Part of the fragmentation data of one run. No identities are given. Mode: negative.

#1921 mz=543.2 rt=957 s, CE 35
[496.8,100], [495.7,11], [497.9,10], [321.1,7], [498.8,7], [474.6,6], [459.8,4], [500.0,4], [451.6,3], [402.9,3], [379.5,3], [524.8,2], [406.6,2], [406.0,2], [473.7,2], [457.8,2], [286.1,2], [401.7,2], [431.0,2], [350.9,2], [364.0,2], [453.8,2], [322.2,2], [478.8,1], [354.1,1], [453.0,1], [386.0,1], [518.6,1].

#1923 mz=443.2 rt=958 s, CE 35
[220.8,100], [374.9,73], [396.9,45], [218.9,45], [397.8,37], [374.3,37], [288.9,27], [347.9,25], [222.9,22], [221.9,16], [220.1,15], [375.9,15], [286.8,15], [299.0,12], [398.7,12], [376.8,12], [395.9,10], [399.9,10], [386.9,10], [306.4,8], [290.8,6], [263.1,5], [425.3,5], [409.7,4], [161.9,4], [378.9,4], [356.8,4], [411.6,4].

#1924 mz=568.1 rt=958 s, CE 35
[347.9,100], [500.6,16], [521.8,14], [207.0,11], [520.6,10], [522.8,10], [304.1,9], [498.5,8], [218.7,6], [348.8,4], [477.5,3], [548.3,3], [524.9,3], [344.9,3], [432.2,2], [377.7,2], [482.2,2], [559.8,2], [526.5,2], [511.0,2], [324.8,2], [487.7,2], [508.1,2], [508.9,2], [341.0,1], [381.8,1], [457.5,1], [475.8,1].

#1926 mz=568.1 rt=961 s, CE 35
[347.9,100], [207.1,25], [304.1,19], [500.7,19], [520.8,18], [521.8,14], [523.0,12], [484.1,8], [524.7,8], [498.8,8], [218.8,7], [510.8,5], [484.8,5], [508.8,5], [334.1,5], [306.9,4], [548.7,4], [509.7,4], [348.9,4], [416.9,3], [551.4,3], [549.4,3], [482.9,3], [469.1,3], [499.9,3], [481.0,3], [552.6,2], [256.1,2].

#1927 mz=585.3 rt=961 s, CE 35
[367.2,100], [538.7,28], [409.1,22], [368.2,19], [539.6,16], [537.8,13], [540.7,12], [423.1,12], [235.1,11], [487.7,10], [455.1,8], [502.0,8], [218.9,6], [405.1,6], [496.0,6], [518.8,5], [500.7,5], [366.1,5], [365.1,4], [410.2,4], [493.9,4], [435.1,4], [526.0,4], [515.8,4], [541.6,3], [233.1,3], [448.1,3], [463.0,3].

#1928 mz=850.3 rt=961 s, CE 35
[649.1,100], [708.9,26], [265.1,20], [650.2,18], [289.0,18], [803.1,15], [780.5,14], [632.2,13], [804.5,13], [782.2,12], [710.1,11], [631.0,10], [367.0,10], [247.4,9], [547.4,8], [602.8,7], [289.9,6], [348.9,6], [807.4,6], [489.9,6], [589.6,5], [538.7,5], [592.2,5], [250.9,5], [831.6,5], [683.6,5], [429.1,4], [811.8,4].

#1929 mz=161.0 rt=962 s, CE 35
[161.0,100], [125.0,50], [131.0,31], [112.9,30], [142.9,23], [89.0,16], [101.0,15], [97.0,10], [80.9,10], [85.0,8], [116.0,7], [116.9,6], [126.0,5], [87.0,5], [58.9,4], [99.0,4], [115.1,3], [128.9,2], [92.8,2], [82.9,2], [118.0,1], [72.9,1], [101.9,1], [144.8,1].

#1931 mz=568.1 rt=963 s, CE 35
[347.8,100], [304.0,20], [520.7,17], [521.7,14], [501.0,14], [207.0,13], [522.5,10], [498.7,8], [523.9,8], [499.6,7], [508.7,6], [510.9,5], [348.8,4], [484.3,4], [377.6,4], [531.2,4], [487.1,4], [551.1,4], [390.3,3], [218.8,3], [523.2,3], [407.3,3], [435.9,3], [324.1,3], [375.3,2], [506.3,2], [510.1,2], [448.0,2].

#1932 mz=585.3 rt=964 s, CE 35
[367.1,100], [409.2,32], [539.6,23], [423.1,23], [538.8,23], [368.2,18], [487.9,13], [501.9,13], [516.7,12], [537.7,9], [421.3,9], [542.5,8], [405.2,8], [526.7,6], [500.8,6], [540.6,6], [431.1,6], [525.0,4], [237.0,4], [566.3,4], [349.0,4], [514.0,3], [214.9,3], [541.3,3], [496.0,3], [536.9,3], [216.1,3], [529.1,3].

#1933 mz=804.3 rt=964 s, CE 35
[603.1,100], [663.1,65], [604.3,28], [756.9,18], [757.9,14], [585.0,11], [719.8,10], [736.5,10], [234.8,9], [719.1,9], [259.2,9], [779.3,9], [785.4,8], [581.8,8], [781.1,8], [760.5,7], [716.1,7], [735.3,7], [668.4,7], [562.9,6], [676.3,6], [664.0,5], [711.4,5], [501.1,5], [584.2,5], [381.0,5], [598.6,4], [652.2,4].

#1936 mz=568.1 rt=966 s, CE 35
[347.9,100], [521.7,18], [206.9,11], [303.9,10], [500.4,9], [522.8,9], [520.5,8], [509.0,7], [484.7,7], [523.8,5], [348.9,4], [510.8,4], [476.7,3], [345.2,3], [549.9,3], [525.1,3], [548.9,2], [492.8,2], [380.0,2], [432.8,2], [324.9,2], [501.3,2], [498.9,2], [163.0,2], [478.1,1], [377.9,1], [393.0,1], [415.6,1].

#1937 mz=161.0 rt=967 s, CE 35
[161.0,100], [125.0,63], [130.9,56], [113.0,54], [142.9,30], [100.9,16], [84.8,14], [89.0,14], [87.0,12], [72.9,8], [114.9,7], [70.9,7], [117.0,7], [129.8,6], [115.9,5], [118.0,5], [141.8,5], [98.9,5], [126.0,4], [132.0,4], [132.8,3], [74.7,3], [106.2,2], [128.8,2].

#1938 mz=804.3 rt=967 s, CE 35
[603.0,100], [758.1,21], [756.7,18], [604.1,15], [337.0,12], [786.2,11], [663.1,10], [666.7,8], [235.1,7], [259.1,7], [793.7,6], [759.7,6], [768.1,6], [745.0,6], [325.0,6], [367.1,5], [583.6,5], [585.0,5], [276.9,5], [772.2,5], [562.3,4], [718.6,4], [789.1,4], [582.2,4], [563.4,4], [747.7,4], [460.9,4], [368.1,4].

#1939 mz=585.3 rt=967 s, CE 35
[367.2,100], [539.9,29], [423.1,29], [368.2,24], [409.0,22], [538.8,17], [538.1,16], [516.9,11], [404.9,10], [235.1,9], [500.8,7], [487.9,7], [495.9,6], [519.0,6], [529.1,6], [525.1,5], [202.8,5], [410.3,5], [424.3,5], [365.0,5], [541.3,5], [215.0,3], [502.1,3], [517.8,3], [217.0,3], [388.9,3], [349.1,3], [465.1,3].

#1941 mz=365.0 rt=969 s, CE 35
[321.0,100], [152.9,51], [211.0,46], [306.8,18], [319.9,14], [347.0,11], [321.9,11], [306.1,5], [319.0,4], [307.8,3], [211.9,3], [285.1,3], [318.1,3], [346.1,2], [276.9,2], [107.9,2], [154.2,2], [141.8,2], [347.9,2], [258.9,2], [305.0,2], [297.0,2], [266.9,1], [291.0,1], [148.1,1], [308.8,1], [276.0,1], [336.2,1].

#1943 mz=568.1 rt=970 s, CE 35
[347.9,100], [207.0,21], [304.0,20], [522.9,19], [524.4,16], [521.9,11], [500.6,10], [521.0,9], [347.2,9], [498.7,8], [520.1,7], [348.8,6], [536.0,4], [548.6,4], [219.0,4], [549.4,4], [508.9,4], [391.1,4], [547.3,3], [377.9,3], [480.7,3], [467.0,3], [283.0,3], [484.9,2], [324.9,2], [416.1,2], [514.0,2], [483.0,2].

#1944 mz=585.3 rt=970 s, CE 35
[367.1,100], [423.2,41], [409.3,24], [539.8,18], [235.1,17], [516.6,14], [538.9,12], [405.1,9], [421.1,5], [540.6,5], [537.8,5], [517.8,5], [449.9,5], [465.1,4], [368.2,4], [499.5,4], [518.7,4], [487.8,4], [340.9,4], [583.4,3], [453.5,3], [329.1,3], [563.2,3], [365.0,3], [399.8,3], [449.0,3], [494.9,2], [514.9,2].

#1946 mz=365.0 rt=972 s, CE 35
[320.9,100], [211.0,60], [152.9,57], [322.0,18], [319.9,8], [306.7,8], [347.0,6], [153.9,4], [212.0,4], [318.9,3], [175.0,2], [285.1,2], [348.2,1], [108.0,1], [304.0,1], [307.8,1], [286.1,1], [109.0,1], [308.9,1], [163.2,1].

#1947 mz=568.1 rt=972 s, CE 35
[347.8,100], [207.1,18], [520.7,16], [304.1,16], [521.8,12], [508.8,10], [348.8,7], [549.4,6], [498.7,6], [522.8,6], [510.8,5], [219.0,4], [500.9,4], [496.9,4], [524.5,4], [343.0,3], [483.0,3], [323.1,2], [494.6,2], [484.8,2], [478.8,2], [324.9,2], [263.0,2], [480.9,2], [551.1,2], [443.7,2], [502.6,2], [546.8,2].

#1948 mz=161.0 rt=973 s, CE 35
[161.0,100], [124.9,86], [131.0,63], [113.0,46], [143.0,32], [100.9,17], [97.0,13], [71.0,12], [84.9,12], [141.0,11], [117.0,10], [73.0,8], [114.9,7], [121.2,5], [116.1,5], [144.0,4], [117.9,4], [93.0,4], [102.9,4], [89.1,4], [133.1,3].

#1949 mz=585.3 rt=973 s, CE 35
[367.1,100], [423.1,31], [539.8,28], [538.7,17], [368.2,16], [409.2,15], [537.7,13], [349.1,6], [500.7,6], [515.5,5], [432.5,4], [517.2,4], [485.1,4], [574.2,4], [405.0,4], [363.5,4], [448.0,4], [498.9,3], [565.2,3], [235.2,3], [487.4,3], [443.7,3], [499.6,3], [541.9,3], [431.5,3], [214.9,3], [503.0,3], [541.3,3].

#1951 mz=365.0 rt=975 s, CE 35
[320.9,100], [210.9,63], [152.9,62], [321.9,17], [320.2,13], [346.9,11], [306.8,9], [211.9,4], [285.1,4], [154.1,3], [318.9,3], [305.9,2], [107.9,2], [259.0,2], [296.9,1], [109.0,1].

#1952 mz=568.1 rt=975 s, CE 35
[347.9,100], [521.8,35], [304.1,20], [207.1,16], [500.2,11], [522.7,10], [524.7,7], [523.7,6], [483.8,5], [520.9,5], [348.8,5], [557.7,5], [498.7,4], [505.2,4], [482.9,4], [510.8,4], [412.8,4], [219.1,4], [406.2,3], [346.5,3], [322.8,3], [479.2,3], [287.1,3], [525.3,3], [305.2,3], [397.0,2], [532.1,2], [509.8,2].

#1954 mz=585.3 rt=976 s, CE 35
[367.2,100], [538.7,24], [516.8,24], [409.2,22], [539.9,19], [423.1,18], [368.2,16], [537.8,12], [235.1,11], [566.5,10], [487.6,9], [410.0,7], [431.1,7], [517.7,6], [349.0,5], [526.4,4], [516.0,4], [203.1,3], [567.4,3], [525.0,3], [421.9,3], [547.8,2], [443.0,2], [393.9,2], [454.1,2], [392.8,2], [217.2,2], [366.1,2].

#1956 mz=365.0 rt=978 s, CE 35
[320.9,100], [153.0,62], [211.0,57], [322.0,13], [346.9,10], [153.9,4], [285.0,4], [306.8,3], [347.9,3], [212.0,2], [109.1,2], [175.0,2], [346.0,1], [108.1,1], [286.0,1], [318.8,1], [317.9,1].

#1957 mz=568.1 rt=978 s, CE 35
[348.0,100], [347.4,25], [500.7,21], [304.1,21], [207.0,19], [521.3,15], [522.7,15], [509.1,10], [523.9,9], [520.3,8], [348.9,6], [510.8,6], [218.8,5], [524.8,4], [549.4,3], [345.1,3], [482.7,3], [416.6,3], [487.0,3], [325.1,3], [322.8,2], [388.0,2], [433.1,2], [453.2,2], [273.1,2], [343.0,2], [481.0,2], [400.0,2].

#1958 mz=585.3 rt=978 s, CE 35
[367.3,100], [409.2,21], [423.2,18], [538.0,14], [539.9,14], [539.1,12], [421.2,10], [368.3,10], [516.7,8], [518.3,8], [567.9,7], [487.8,5], [349.1,5], [541.2,5], [348.2,4], [405.0,4], [328.9,4], [524.9,4], [215.3,4], [402.1,4], [522.9,3], [515.7,3], [500.3,3], [448.1,3], [318.1,3], [432.7,3], [363.6,3], [497.9,3].

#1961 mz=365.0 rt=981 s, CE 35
[320.9,100], [210.9,62], [152.9,60], [346.9,23], [322.0,18], [320.2,9], [285.1,6], [348.0,5], [306.8,5], [153.9,5], [319.1,4], [212.0,4], [318.0,2], [297.9,2], [297.0,1], [107.9,1], [307.7,1], [175.0,1], [281.0,1].

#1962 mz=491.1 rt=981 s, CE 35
[370.9,100], [251.0,63], [281.1,50], [353.1,19], [473.0,18], [311.1,15], [445.0,13], [443.9,12], [401.0,11], [282.1,10], [372.0,9], [446.0,8], [383.0,7], [252.1,7], [422.9,5], [474.0,5], [446.9,4], [401.9,4], [383.9,3], [447.8,3], [354.4,2], [421.8,2], [289.0,2], [448.6,2], [341.0,2], [405.8,2], [460.8,1], [416.7,1].

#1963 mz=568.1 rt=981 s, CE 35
[347.8,100], [500.8,20], [207.1,17], [304.1,13], [521.7,11], [522.7,10], [499.7,10], [484.9,7], [524.0,7], [520.9,6], [498.8,6], [322.8,5], [548.7,4], [305.2,4], [218.9,4], [510.9,4], [482.6,3], [509.0,3], [324.8,3], [483.9,3], [160.9,2], [376.6,2], [495.8,2], [491.1,2], [524.6,2], [520.3,2], [549.6,2], [433.0,2].

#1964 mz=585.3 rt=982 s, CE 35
[367.1,100], [539.8,48], [409.2,34], [537.8,23], [538.8,22], [368.2,21], [423.0,14], [349.3,9], [518.1,8], [405.0,7], [540.6,6], [524.9,5], [235.2,5], [515.7,5], [566.9,5], [495.8,5], [363.0,5], [364.9,5], [500.0,5], [542.7,5], [457.3,4], [421.0,4], [365.9,4], [500.8,4], [343.4,3], [399.9,3], [495.0,3], [568.0,3].

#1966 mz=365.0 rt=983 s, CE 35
[320.9,100], [210.9,79], [153.0,50], [346.9,46], [322.0,20], [347.9,12], [320.0,10], [306.7,9], [285.1,7], [211.9,7], [319.0,7], [154.0,4], [108.9,3], [174.9,3], [308.7,3], [108.0,2], [307.8,2], [305.0,2], [304.3,2], [286.2,2], [346.0,2], [220.8,2], [318.0,1], [203.2,1], [259.1,1].

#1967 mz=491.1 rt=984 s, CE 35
[370.9,100], [251.0,66], [281.0,50], [473.0,18], [372.0,16], [311.0,16], [353.0,12], [383.1,11], [252.1,9], [422.8,9], [444.9,8], [401.0,7], [443.7,7], [445.8,5], [282.1,5], [402.0,5], [312.0,4], [447.0,4], [474.0,4], [354.5,3], [402.8,2], [383.9,2], [350.6,2], [447.9,2], [289.2,1], [421.7,1], [471.9,1], [355.1,1].

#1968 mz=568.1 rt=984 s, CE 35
[347.8,100], [304.1,23], [207.1,20], [521.9,15], [521.0,13], [522.9,11], [524.0,8], [500.6,7], [348.9,7], [499.9,5], [550.0,5], [498.8,4], [433.0,4], [509.1,4], [345.0,3], [510.8,3], [520.1,3], [415.9,3], [351.0,3], [551.4,3], [536.8,3], [552.0,2], [218.7,2], [390.9,2], [505.5,2], [536.0,2], [414.9,2], [343.0,2].

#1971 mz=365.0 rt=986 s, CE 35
[320.9,100], [347.0,80], [210.9,76], [153.0,40], [322.0,22], [319.9,14], [348.0,13], [285.0,13], [306.9,9], [318.9,7], [212.0,4], [259.0,3], [308.0,3], [153.9,2], [305.9,2], [295.7,2], [108.1,2], [276.0,2], [280.1,2], [285.8,2], [304.2,1], [277.0,1], [296.8,1], [180.8,1], [179.0,1].

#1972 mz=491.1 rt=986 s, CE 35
[370.9,100], [251.0,66], [281.1,52], [445.1,21], [310.9,21], [443.8,20], [473.0,17], [401.0,16], [371.8,15], [445.9,15], [353.0,14], [422.9,11], [252.0,9], [282.0,8], [405.6,6], [402.1,6], [384.0,6], [383.1,6], [474.0,5], [447.8,5], [354.5,4], [423.9,4], [432.8,4], [446.9,4], [422.0,4], [312.0,3], [209.2,3], [455.9,3].

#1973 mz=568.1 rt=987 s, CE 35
[347.8,100], [207.0,29], [500.5,18], [304.1,17], [521.9,16], [520.8,13], [218.8,9], [522.8,9], [348.9,7], [511.0,6], [484.6,5], [509.3,4], [549.3,4], [534.2,4], [498.6,4], [525.3,4], [483.7,3], [364.9,3], [548.5,3], [160.9,3], [502.1,3], [523.8,2], [415.8,2], [482.5,2], [538.3,2], [531.3,2], [305.3,2], [432.9,2].

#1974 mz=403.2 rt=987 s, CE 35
[385.1,100], [356.8,82], [358.8,67], [357.9,59], [161.0,55], [334.8,47], [360.9,40], [162.9,35], [179.0,31], [346.9,26], [220.8,25], [382.7,21], [248.8,21], [383.7,20], [241.2,19], [343.1,19], [386.2,19], [235.0,18], [267.1,18], [344.9,17], [359.9,15], [344.1,15], [306.3,14], [355.8,14], [313.1,14], [367.4,14], [156.1,13], [333.8,13].

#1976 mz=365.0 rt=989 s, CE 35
[321.0,100], [346.9,91], [210.9,89], [152.9,42], [306.6,20], [321.9,19], [285.1,18], [319.9,18], [319.1,12], [347.9,11], [211.8,6], [286.0,3], [297.1,3], [154.0,3], [107.9,3], [308.9,2], [307.9,2], [280.8,2], [275.8,2], [317.8,2], [327.2,2], [203.3,2], [174.8,2], [219.1,1], [259.1,1], [151.0,1], [272.1,1], [282.1,1].

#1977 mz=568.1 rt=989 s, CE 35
[347.8,100], [207.0,19], [304.0,13], [522.9,13], [521.8,12], [500.8,9], [520.9,9], [524.1,7], [508.6,6], [499.7,5], [511.1,5], [484.1,4], [549.2,4], [349.0,4], [219.0,4], [377.8,3], [320.9,2], [525.1,2], [548.1,2], [519.9,2], [287.1,2], [416.2,2], [510.4,2], [509.4,2], [506.9,2], [405.8,2], [432.4,2], [304.9,2].

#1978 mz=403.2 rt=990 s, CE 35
[361.1,100], [334.9,98], [385.3,92], [357.9,77], [358.9,60], [222.9,57], [160.9,57], [356.9,56], [333.9,52], [241.1,51], [179.0,49], [344.0,47], [163.1,47], [359.9,47], [220.9,41], [343.0,38], [234.9,37], [355.6,34], [224.0,33], [346.9,29], [384.7,28], [221.9,26], [313.0,25], [277.1,25], [370.9,24], [386.1,24], [383.5,20], [204.1,18].

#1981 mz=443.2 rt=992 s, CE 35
[220.8,100], [374.9,93], [400.0,92], [396.9,74], [218.9,67], [398.0,59], [288.9,44], [399.4,39], [374.2,35], [222.0,34], [220.0,23], [353.0,21], [375.9,19], [223.0,18], [286.9,18], [237.2,18], [347.9,16], [162.9,15], [424.9,14], [317.2,11], [223.9,11], [306.1,10], [395.5,10], [161.0,9], [290.9,9], [384.7,8], [290.1,7], [360.0,6].

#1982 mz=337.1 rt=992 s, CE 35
[249.0,100], [319.0,18], [112.9,14], [280.7,13], [290.9,12], [250.0,11], [231.1,9], [292.9,8], [293.8,7], [292.0,7], [320.0,5], [268.8,5], [289.8,4], [301.0,3], [278.1,3], [243.0,3], [279.0,3], [157.1,2], [175.1,2], [317.8,2], [158.0,1], [139.0,1], [245.0,1], [201.5,1], [310.9,1], [223.3,1], [267.0,1], [255.0,1].

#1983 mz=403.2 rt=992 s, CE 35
[356.8,100], [334.8,96], [360.0,82], [334.0,58], [385.0,56], [221.0,55], [357.7,51], [344.8,37], [221.9,35], [163.0,33], [358.8,28], [161.0,27], [222.9,21], [265.3,20], [371.0,18], [145.1,18], [181.0,17], [341.2,16], [361.1,16], [370.0,15], [365.9,15], [234.9,14], [343.9,14], [335.7,13], [333.2,13], [323.0,13], [277.0,13], [380.9,11].

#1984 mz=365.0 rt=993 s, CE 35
[320.9,100], [211.1,55], [346.9,47], [153.0,30], [306.8,19], [319.9,19], [321.8,18], [285.0,15], [318.9,11], [348.0,9], [175.0,5], [211.9,4], [305.0,4], [305.9,4], [308.7,3], [296.9,3], [307.7,2], [259.0,2], [329.0,2], [297.8,2], [280.0,1], [262.7,1], [286.0,1], [280.9,1].

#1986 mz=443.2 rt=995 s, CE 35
[220.9,100], [374.8,53], [399.9,41], [289.0,35], [219.0,32], [161.0,24], [373.8,23], [375.6,19], [237.1,19], [398.6,17], [287.0,17], [220.0,15], [221.9,13], [396.8,13], [222.8,11], [179.1,10], [305.9,10], [142.9,10], [425.0,10], [397.8,9], [347.8,9], [238.1,9], [159.1,8], [324.9,8], [259.1,7], [189.0,7], [410.1,6], [353.0,6].

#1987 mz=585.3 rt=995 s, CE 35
[367.2,100], [409.3,15], [368.2,14], [538.8,13], [235.1,12], [539.8,11], [537.9,11], [423.2,10], [516.8,7], [540.9,7], [541.9,6], [487.9,5], [365.1,5], [410.2,5], [366.1,5], [515.6,4], [486.8,4], [565.8,4], [203.1,4], [404.9,3], [421.3,3], [499.9,3], [566.6,3], [501.7,3], [525.6,3], [406.4,3], [479.1,3], [450.0,3].

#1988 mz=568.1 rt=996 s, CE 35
[347.9,100], [304.1,19], [207.0,18], [521.7,15], [500.9,13], [522.9,11], [498.6,8], [520.7,6], [524.0,6], [484.8,5], [549.4,5], [219.0,4], [499.9,4], [548.5,4], [348.9,3], [476.7,3], [536.0,3], [287.0,3], [365.9,3], [494.6,3], [433.1,2], [416.1,2], [315.0,2], [534.0,2], [433.7,2], [334.7,2], [406.3,2], [486.1,2].

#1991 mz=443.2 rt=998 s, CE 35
[221.0,100], [219.1,97], [374.8,85], [280.9,36], [288.9,29], [178.9,28], [237.1,28], [286.9,26], [396.0,23], [396.8,21], [143.0,21], [400.0,18], [375.7,18], [219.9,18], [426.3,17], [399.1,16], [161.0,16], [398.1,16], [159.1,15], [373.8,13], [189.3,13], [222.7,12], [259.0,10], [281.7,8], [163.0,8], [306.1,7], [382.0,7], [330.8,7].

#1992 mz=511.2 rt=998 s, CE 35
[465.0,100], [466.1,22], [443.2,4], [466.9,2], [442.3,1].

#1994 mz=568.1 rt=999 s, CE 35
[347.8,100], [501.1,26], [304.0,21], [207.0,20], [500.3,12], [521.8,11], [522.8,11], [520.3,11], [521.2,10], [484.2,5], [218.9,5], [524.0,5], [524.9,4], [348.9,4], [499.0,4], [549.0,3], [425.5,3], [549.8,2], [390.8,2], [483.5,2], [204.9,2], [465.1,2], [462.1,2], [471.9,2], [529.1,2], [480.0,2], [323.0,2], [509.0,2].
